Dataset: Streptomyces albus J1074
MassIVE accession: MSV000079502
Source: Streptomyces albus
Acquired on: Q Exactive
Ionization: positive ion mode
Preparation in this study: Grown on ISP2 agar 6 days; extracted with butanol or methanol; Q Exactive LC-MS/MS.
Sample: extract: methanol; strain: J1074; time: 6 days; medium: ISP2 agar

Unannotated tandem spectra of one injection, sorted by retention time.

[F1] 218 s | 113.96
{90.9482, 999}
{91.0017, 55}
{91.0578, 30}
{96.0811, 51}
{108.9587, 64}
{113.9639, 583}

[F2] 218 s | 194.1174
{82.9337, 44}
{93.0339, 10}
{107.0496, 14}
{113.9636, 13}
{118.9547, 16}
{135.0440, 376}
{141.9703, 289}
{142.9785, 18}
{147.9573, 12}
{149.0598, 13}
{152.9624, 37}
{156.9576, 12}
{170.9732, 323}
{188.9231, 11}
{194.1174, 999}

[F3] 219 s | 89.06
{87.0045, 999}

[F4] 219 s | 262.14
{94.0655, 40}
{95.0861, 43}
{120.0445, 999}
{123.0806, 83}
{141.0909, 130}
{151.0751, 172}
{216.1378, 168}
{226.1231, 45}

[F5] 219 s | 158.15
{84.9603, 20}
{97.0079, 158}
{102.0917, 227}
{106.9921, 486}
{125.0027, 504}
{139.9821, 12}
{158.1539, 999}

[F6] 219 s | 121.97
{80.9456, 823}
{88.0237, 47}
{98.9558, 209}
{116.9663, 999}

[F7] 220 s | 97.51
{86.0069, 999}
{88.9528, 92}
{90.9479, 58}

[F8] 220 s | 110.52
{87.0045, 999}
{88.0047, 138}
{90.9482, 36}
{96.0098, 53}
{97.0099, 46}

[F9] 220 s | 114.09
{90.9482, 849}
{91.0015, 44}
{91.0580, 21}
{96.0811, 46}
{108.9585, 48}
{114.0916, 999}

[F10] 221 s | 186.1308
{83.0862, 24}
{89.0421, 37}
{93.0371, 249}
{95.0163, 111}
{107.0526, 83}
{121.0681, 45}
{127.0938, 128}
{145.1042, 335}
{162.9070, 21}
{163.1148, 999}
{181.1252, 36}

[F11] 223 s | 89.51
{87.0045, 999}

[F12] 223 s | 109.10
{81.0340, 37}
{81.0705, 426}
{86.0071, 769}
{95.0124, 20}
{107.0859, 23}
{109.1015, 999}

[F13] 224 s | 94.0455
{80.0350, 225}
{80.9456, 45}
{82.0143, 999}
{91.0013, 32}
{94.0419, 36}

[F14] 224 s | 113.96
{90.9482, 999}
{91.0014, 63}
{96.0812, 68}
{108.9586, 79}
{113.9639, 560}

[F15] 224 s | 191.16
{80.9456, 55}
{105.9633, 57}
{116.9663, 219}
{117.0912, 56}
{139.9819, 402}
{145.1009, 42}
{154.9692, 121}
{167.9769, 999}

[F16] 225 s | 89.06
{87.0045, 999}

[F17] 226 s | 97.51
{86.0071, 999}
{88.9527, 110}
{90.9480, 80}

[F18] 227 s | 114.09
{90.9481, 699}
{91.0016, 29}
{96.0811, 31}
{108.9587, 46}
{114.0915, 999}

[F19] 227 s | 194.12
{82.9338, 24}
{107.0498, 18}
{113.9638, 15}
{118.9547, 16}
{135.0439, 336}
{135.1275, 11}
{141.9703, 234}
{142.9782, 14}
{149.0594, 15}
{152.9620, 19}
{156.9574, 21}
{170.9728, 345}
{189.0424, 23}
{194.1174, 999}

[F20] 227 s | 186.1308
{83.0859, 22}
{89.0422, 33}
{93.0371, 244}
{95.0163, 103}
{107.0526, 99}
{121.0682, 55}
{127.0938, 117}
{145.1042, 299}
{163.1147, 999}
{181.1253, 37}

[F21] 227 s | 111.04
{83.0494, 32}
{87.0046, 166}
{88.0047, 999}
{91.0546, 40}
{93.0704, 95}
{97.0099, 295}

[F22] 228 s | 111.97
{83.0863, 43}
{88.9529, 329}
{89.0025, 999}
{95.0237, 36}
{98.0075, 442}
{102.0226, 56}
{107.0014, 44}
{111.9685, 280}

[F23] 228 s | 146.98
{84.9604, 57}
{91.0548, 24}
{105.9542, 161}
{119.0855, 34}
{123.9645, 999}
{124.0150, 125}
{146.9801, 29}

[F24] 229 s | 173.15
{81.0701, 43}
{86.0858, 51}
{90.9038, 351}
{98.9847, 262}
{111.1186, 47}
{112.9911, 203}
{115.0070, 206}
{117.0913, 120}
{122.0193, 87}
{128.9512, 64}
{131.0014, 97}
{131.9299, 999}
{132.0041, 65}
{133.0172, 437}
{149.9403, 939}
{149.9791, 47}
{150.0145, 273}
{151.0272, 188}

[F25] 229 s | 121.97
{80.9456, 999}
{98.9561, 195}
{116.9664, 951}
{121.9664, 67}

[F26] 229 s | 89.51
{87.0045, 999}
{87.5058, 34}

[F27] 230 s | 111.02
{87.0046, 203}
{88.0047, 999}
{93.0703, 72}
{97.0099, 326}

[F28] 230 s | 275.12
{131.0379, 136}
{149.0486, 220}
{167.0595, 25}
{189.0797, 594}
{207.0906, 386}
{229.1108, 55}
{247.1214, 999}
{265.1324, 167}
{275.1160, 437}

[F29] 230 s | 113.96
{81.9964, 28}
{90.9482, 999}
{91.0017, 55}
{91.0579, 29}
{96.0813, 55}
{108.9585, 64}
{113.9639, 519}

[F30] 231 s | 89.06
{87.0046, 999}

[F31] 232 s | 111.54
{83.0497, 38}
{88.0047, 999}
{88.9529, 189}
{89.0025, 478}
{91.0547, 36}
{91.1033, 24}
{93.0703, 63}
{97.0098, 279}
{98.0079, 204}
{99.0370, 25}
{107.0015, 34}

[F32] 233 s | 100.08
{82.0657, 6}
{82.0735, 10}
{83.0861, 136}
{86.0042, 39}
{88.0048, 56}
{89.0025, 101}
{95.0092, 8}
{97.0099, 10}
{98.0075, 26}
{100.0761, 999}

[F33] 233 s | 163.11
{80.9456, 200}
{84.9602, 29}
{98.9559, 49}
{116.9664, 202}
{139.9821, 999}
{163.1124, 26}

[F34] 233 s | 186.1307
{83.0860, 22}
{89.0422, 38}
{93.0371, 268}
{95.0163, 125}
{107.0526, 91}
{121.0681, 42}
{127.0938, 111}
{145.1042, 312}
{163.1147, 999}
{181.1254, 45}

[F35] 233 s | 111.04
{83.0499, 22}
{87.0046, 139}
{88.0047, 999}
{93.0703, 74}
{97.0099, 305}

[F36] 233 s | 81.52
{81.0176, 999}
{81.0452, 75}
{81.0704, 960}

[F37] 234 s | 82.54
{80.0350, 999}

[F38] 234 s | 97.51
{86.0071, 999}
{88.9527, 72}
{90.9485, 94}

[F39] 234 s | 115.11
{90.9481, 229}
{91.9487, 103}
{92.0000, 196}
{93.8683, 55}
{97.0652, 999}

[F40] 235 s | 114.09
{90.9481, 817}
{91.0016, 29}
{96.0810, 50}
{97.0655, 22}
{108.9587, 70}
{114.0915, 999}
